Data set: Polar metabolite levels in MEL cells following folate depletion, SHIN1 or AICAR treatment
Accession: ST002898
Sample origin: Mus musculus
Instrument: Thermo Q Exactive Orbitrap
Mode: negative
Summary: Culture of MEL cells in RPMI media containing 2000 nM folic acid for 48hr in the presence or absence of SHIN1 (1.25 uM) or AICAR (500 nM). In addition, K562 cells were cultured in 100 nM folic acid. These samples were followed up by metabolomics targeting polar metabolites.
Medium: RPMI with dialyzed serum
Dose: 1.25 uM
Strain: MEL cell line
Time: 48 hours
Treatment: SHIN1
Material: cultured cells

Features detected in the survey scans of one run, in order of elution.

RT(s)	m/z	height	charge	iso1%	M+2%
562	174.964	2.1e5	-	-	-
562	175.012	1.6e5	-	-	-
562	175.051	1.4e5	-	-	-
562	111.020	1.0e5	-	-	-
562	871.099	8.8e4	-	-	-
564	190.035	8.1e5	-	-	-
564	197.006	6.0e5	-	-	-
564	127.003	4.4e5	-	-	-
564	187.024	4.2e5	-	-	-
564	341.109	4.0e5	-	-	-
564	849.117	3.2e5	-	-	-
564	170.046	1.9e5	-	-	-
564	391.032	1.9e5	-	-	-
564	215.004	1.7e5	-	-	-
564	95.025	1.6e5	-	-	-
564	140.035	1.5e5	-	-	-
564	266.088	1.3e5	-	-	-
564	200.024	1.0e5	-	-	-
564	171.026	8.8e4	-	-	-
566	358.046	6.4e5	-	-	-
566	118.051	6.2e5	-	-	-
566	384.018	6.0e5	-	-	-
566	375.037	4.1e5	1	19	-
566	361.021	3.7e5	-	-	-
566	283.056	2.7e5	-	-	-
566	278.002	2.5e5	-	-	-
566	114.014	1.3e5	-	-	-
566	437.019	1.0e5	-	-	-
566	507.078	6.7e4	-	-	-
568	70.030	9.7e5	-	-	-
568	186.011	9.6e5	-	-	-
568	278.998	8.1e5	-	-	-
568	113.012	7.6e5	-	-	-
568	114.015	7.5e5	-	-	-
568	186.015	6.2e5	-	-	-
568	134.045	5.8e5	-	-	-
568	370.022	5.2e5	-	-	-
568	292.067	4.4e5	-	-	-
568	114.016	3.6e5	-	-	-
568	186.072	3.4e5	-	-	-
568	185.935	3.2e5	-	-	-
568	114.025	3.0e5	-	-	-
568	186.018	2.7e5	-	-	-
568	383.010	2.7e5	-	-	-
568	466.009	1.6e5	-	-	-
568	115.999	1.5e5	-	-	-
568	113.987	1.4e5	-	-	-
568	114.052	1.4e5	-	-	-
568	327.047	9.0e4	-	-	-
571	187.001	7.6e5	-	-	-
571	85.017	7.3e5	-	-	-
571	98.025	6.5e5	-	-	-
571	115.016	3.1e5	-	-	-
571	581.997	3.1e5	-	-	-
571	332.062	2.9e5	-	-	-
571	188.056	2.7e5	-	-	-
571	225.984	2.6e5	-	-	-
571	144.030	2.2e5	-	-	-
571	471.105	9.7e4	-	-	-
571	123.902	8.3e4	-	-	-
573	185.993	6.3e5	-	-	-
573	245.971	5.2e5	-	-	-
573	201.999	4.7e5	-	-	-
573	84.009	3.2e5	-	-	-
573	603.991	3.0e5	-	-	-
573	172.025	2.2e5	-	-	-
573	185.938	2.1e5	-	-	-
573	410.972	1.9e5	-	-	-
573	330.027	1.9e5	-	-	-
573	185.980	1.7e5	-	-	-
573	154.012	1.5e5	-	-	-
573	186.024	1.5e5	-	-	-
573	263.981	1.4e5	-	-	-
573	96.009	7.2e4	-	-	-
575	139.999	3.5e5	-	-	-
575	177.004	2.6e5	-	-	-
575	154.062	7.5e4	-	-	-
575	505.058	6.6e4	1	16	-
578	323.042	4.9e5	-	-	-
578	332.025	3.1e5	-	-	-
578	249.042	2.4e5	-	-	-
578	277.037	2.4e5	-	-	-
578	293.175	1.9e5	-	-	-
578	137.034	1.6e5	-	-	-
578	324.093	1.0e5	-	-	-
578	90.971	9.6e4	-	-	-
578	171.030	7.9e4	-	-	-
580	378.031	5.9e5	1	19	-
580	366.031	3.5e5	-	-	-
580	243.014	3.4e5	-	-	-
580	111.020	2.4e5	-	-	-
580	337.089	1.8e5	-	-	-
580	348.021	1.8e5	-	-	-
580	378.067	1.7e5	-	-	-
580	239.003	1.5e5	-	-	-
580	219.050	1.4e5	-	-	-
580	152.534	1.3e5	-	-	-
580	396.042	9.4e4	-	-	-
580	169.014	9.2e4	-	-	-
580	112.988	8.3e4	-	-	-
